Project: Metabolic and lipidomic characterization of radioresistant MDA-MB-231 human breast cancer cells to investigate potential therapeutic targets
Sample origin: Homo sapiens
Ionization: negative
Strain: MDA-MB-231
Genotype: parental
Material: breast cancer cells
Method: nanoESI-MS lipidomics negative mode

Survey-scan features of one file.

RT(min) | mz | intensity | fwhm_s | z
1.04 | 579.2 | 3.1e3 | 8 | -
1.04 | 911.6 | 2.7e3 | 3 | -
1.04 | 811.6 | 2.5e3 | 6 | -
1.04 | 746.4 | 2.4e3 | 4 | -
1.04 | 790.4 | 5.3e3 | 7 | -
1.04 | 809.9 | 4.5e3 | 18 | -
1.04 | 836.5 | 3.8e3 | 1 | -
1.04 | 1067.6 | 3.2e3 | 4 | -
1.04 | 618.1 | 3.1e3 | 8 | -
1.04 | 557.9 | 3.0e3 | 3 | -
1.04 | 550.6 | 2.9e3 | 4 | -
1.04 | 556.3 | 2.8e3 | 7 | -
1.04 | 534.0 | 3.7e3 | 6 | -
1.04 | 1039.5 | 2.7e3 | 6 | -
1.04 | 834.9 | 2.6e3 | 1 | -
1.04 | 569.1 | 2.6e3 | 9 | -
1.05 | 748.6 | 5.0e3 | 7 | -
1.05 | 774.8 | 3.4e3 | 2 | -
1.05 | 1088.7 | 2.5e3 | 13 | -
1.05 | 636.0 | 2.5e3 | 6 | -
1.05 | 578.3 | 4.4e3 | 1 | -
1.05 | 616.8 | 3.8e3 | 6 | -
1.05 | 590.4 | 3.0e3 | 2 | -
1.05 | 884.6 | 2.4e3 | 7 | -
1.05 | 559.4 | 6.6e3 | 6 | -
1.05 | 718.6 | 6.5e3 | 3 | 1
1.05 | 789.3 | 6.2e3 | 8 | -
1.05 | 550.2 | 3.8e3 | 10 | -
1.05 | 598.2 | 2.8e3 | 3 | -
1.05 | 766.5 | 2.4e3 | 6 | 1
1.05 | 608.1 | 6.4e3 | 5 | -
1.05 | 560.1 | 5.0e3 | 9 | -
1.05 | 618.1 | 3.0e3 | 9 | -
1.05 | 1013.6 | 2.7e3 | 3 | 1
1.05 | 812.4 | 2.6e3 | 11 | -
1.05 | 1062.1 | 2.6e3 | 9 | -
1.05 | 1043.7 | 2.5e3 | 4 | -
1.05 | 1069.5 | 2.4e3 | 8 | -
1.05 | 816.7 | 2.4e3 | 1 | -
1.05 | 607.0 | 5.1e3 | 8 | -
